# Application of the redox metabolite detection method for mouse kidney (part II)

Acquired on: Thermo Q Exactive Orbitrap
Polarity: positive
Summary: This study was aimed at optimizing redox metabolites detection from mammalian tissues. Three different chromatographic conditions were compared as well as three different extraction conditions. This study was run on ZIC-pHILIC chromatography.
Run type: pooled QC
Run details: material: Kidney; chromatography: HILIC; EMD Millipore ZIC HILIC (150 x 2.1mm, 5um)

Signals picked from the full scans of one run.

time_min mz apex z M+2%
17.29 396.915 2.7e4 - -
17.32 121.065 3.4e4 - -
17.32 297.925 2.8e4 - -
17.34 274.994 7.1e4 - -
17.34 234.951 3.4e4 - -
17.37 257.967 1.3e5 - -
17.37 229.235 3.4e4 - -
17.37 210.112 2.7e4 - -
17.39 434.833 3.0e4 - -
17.39 499.205 2.8e4 - -
17.42 340.882 3.4e4 - -
17.44 335.944 3.2e4 - -
17.44 145.170 3.0e4 - -
17.47 312.891 4.0e4 - -
17.49 375.925 4.9e4 - -
17.49 275.978 4.1e4 - -
17.49 347.981 2.9e4 - -
17.49 112.095 2.7e4 - -
17.52 247.166 2.9e4 - -
17.52 416.821 2.7e4 - -
17.54 370.982 4.7e4 - -
17.54 235.964 2.7e4 - -
17.54 419.892 2.6e4 - -
17.57 143.039 2.6e5 - -
17.57 453.902 6.5e4 - -
17.57 419.915 3.1e4 - -
17.57 184.133 3.0e4 - -
17.57 154.123 2.6e4 - -
17.62 198.149 2.8e4 - -
17.64 373.945 6.4e4 - -
17.64 376.900 3.9e4 - -
17.64 332.005 2.8e4 - -
17.67 340.248 6.5e4 - -
17.67 193.122 3.0e4 - -
17.67 123.080 2.8e4 - -
17.72 283.165 2.8e4 - -
17.74 181.939 1.0e5 - -
17.74 185.940 3.9e4 - -
17.77 259.916 4.8e4 - -
17.77 183.939 3.9e4 - -
17.79 335.907 3.2e4 - -
17.82 256.983 6.5e4 - -
17.89 340.267 8.0e4 - -
17.89 98.096 3.0e4 - -
17.97 419.892 2.8e4 - -
17.99 352.921 9.7e4 - -
17.99 250.994 8.4e4 - -
17.99 471.883 3.1e4 - -
18.02 277.957 5.7e4 - -
18.02 453.874 2.8e4 - -
18.04 378.900 1.1e5 - -
18.04 338.908 3.1e4 - -
18.04 137.984 3.1e4 - -
18.04 217.191 2.9e4 - -
18.04 311.164 2.8e4 - -
18.07 223.980 2.9e4 - -
18.07 117.102 2.8e4 - -
18.07 203.143 2.8e4 - -
18.07 154.123 2.7e4 - -
18.09 181.122 2.8e4 - -
18.09 173.165 2.7e4 - -
18.12 189.148 2.7e4 - -
18.14 233.967 2.9e5 - -
18.14 234.181 3.0e4 - -
18.17 311.944 1.5e5 - -
18.17 280.983 4.1e4 - -
18.19 339.131 2.8e4 - -
18.22 332.999 3.2e4 - -
18.24 351.937 2.9e5 1 -
18.24 322.910 3.2e4 - -
18.24 174.985 2.9e4 - -
18.27 121.101 2.8e4 - -
18.27 184.133 2.8e4 - -
18.29 452.881 8.0e4 - -
18.29 251.978 7.9e4 - -
18.29 300.201 2.9e4 - -
18.32 390.878 3.6e4 - -
18.34 346.982 1.6e5 - -
18.34 240.096 2.9e4 - -
18.37 612.181 3.1e4 - -
18.39 179.990 4.8e4 - -
18.39 284.149 3.0e4 - -
18.39 260.149 2.8e4 - -
18.39 173.017 2.7e4 - -
18.42 329.955 2.9e4 - -
18.47 262.143 3.0e4 - -
18.47 118.068 2.9e4 - -
18.47 314.146 2.8e4 - -
18.52 202.068 6.4e4 - -
18.52 139.050 6.1e4 - -
18.52 453.874 2.7e4 - -
18.54 274.944 2.3e5 - -
18.54 297.960 1.3e5 - -
18.54 197.017 1.2e5 - -
18.54 538.839 4.2e4 - -
18.54 174.112 3.2e4 - -
18.54 312.900 3.2e4 - -
18.57 198.001 1.9e5 - -
18.57 300.923 7.4e4 - -
18.57 416.872 3.9e4 - -
18.64 412.850 5.6e4 - -
18.64 219.971 4.1e4 - -
18.64 269.004 4.1e4 - -
18.72 258.110 3.0e4 - -
18.74 174.001 2.2e5 - -
18.74 74.098 3.1e4 - -
18.77 281.920 2.7e4 - -
18.79 544.805 2.6e4 - -
18.82 476.198 3.3e4 - -
18.82 123.080 3.1e4 - -
18.82 173.153 2.7e4 - -
18.84 374.903 3.2e5 1 -
18.84 234.181 3.2e4 - -
18.84 550.217 2.9e4 - -
18.87 438.841 8.9e4 - -
18.87 165.087 5.6e4 - -
18.87 405.299 2.6e4 - -
18.89 418.893 1.2e5 - -
18.89 416.821 3.6e4 - -
18.94 297.925 3.8e4 - -
18.94 252.123 2.9e4 - -
19.02 219.983 6.5e4 - -
19.02 139.050 5.1e4 - -
19.02 338.894 3.8e4 - -
19.02 189.148 3.7e4 - -
19.02 260.912 3.5e4 - -
19.02 359.922 3.1e4 - -
19.04 100.039 3.7e4 - -
19.04 174.947 3.7e4 - -
19.04 236.164 2.9e4 - -
19.04 175.112 2.9e4 - -
19.07 155.990 9.4e4 - -
19.07 406.887 6.6e4 - -
19.09 273.960 2.9e5 - -
19.09 196.967 1.3e5 - -
19.09 334.873 5.9e4 - -
19.09 440.875 5.4e4 - -
19.09 360.902 4.1e4 - -
19.09 457.158 3.9e4 - -
19.09 298.922 3.7e4 - -
19.09 612.182 2.7e4 - -
19.12 256.933 4.3e4 - -
19.12 122.060 3.2e4 - -
19.12 460.822 3.1e4 - -
19.12 111.117 2.7e4 - -
19.14 340.915 1.0e5 - -
19.14 195.983 6.3e4 - -
19.14 440.838 4.1e4 - -
19.14 266.914 3.1e4 - -
19.14 214.939 3.1e4 - -
19.14 222.946 2.7e4 - -
19.17 422.864 1.1e5 - -
19.17 332.999 3.7e4 - -
19.17 456.815 3.5e4 - -
19.17 184.133 3.1e4 - -
19.17 360.864 2.9e4 - -
19.17 126.052 2.8e4 - -
19.17 524.857 2.7e4 - -
19.19 186.944 1.5e5 - -
19.19 284.867 4.6e4 - -
19.19 196.105 3.2e4 - -
19.22 400.856 7.6e4 - -
19.22 462.857 5.1e4 - -
19.22 178.956 4.1e4 - -
19.22 140.107 2.8e4 - -
19.22 98.096 2.7e4 - -
19.24 136.950 1.6e5 - -
19.24 202.933 4.6e4 - -
19.24 466.828 4.1e4 - -
19.24 322.905 3.8e4 - -
19.24 278.927 3.7e4 - -
19.24 195.088 2.7e4 - -
19.24 112.095 2.7e4 - -
19.29 218.948 2.2e5 - -
19.29 362.897 2.1e5 1 -
19.29 528.829 4.6e4 - -
19.29 300.897 4.2e4 - -
19.29 180.939 3.2e4 - -
19.29 422.838 2.7e4 - -
19.29 342.861 2.7e4 - -
19.32 366.868 9.2e4 - -
19.32 224.881 6.1e4 - -
19.32 280.911 5.4e4 - -
19.32 186.912 4.3e4 - -
19.32 572.792 4.1e4 - -
19.32 346.883 3.4e4 - -
19.34 550.812 6.5e4 - -
19.34 262.938 3.5e4 - -
19.37 292.908 1.1e5 - -
19.37 472.833 5.3e4 - -
19.37 406.862 2.9e4 - -
19.39 226.936 1.2e5 - -
19.39 284.920 9.2e4 - -
19.39 450.851 6.6e4 - -
19.39 384.879 6.4e4 - -
19.39 388.850 5.6e4 - -
19.39 139.050 4.7e4 - -
19.39 428.843 3.3e4 - -
19.39 122.096 2.8e4 - -
19.39 173.136 2.7e4 - -
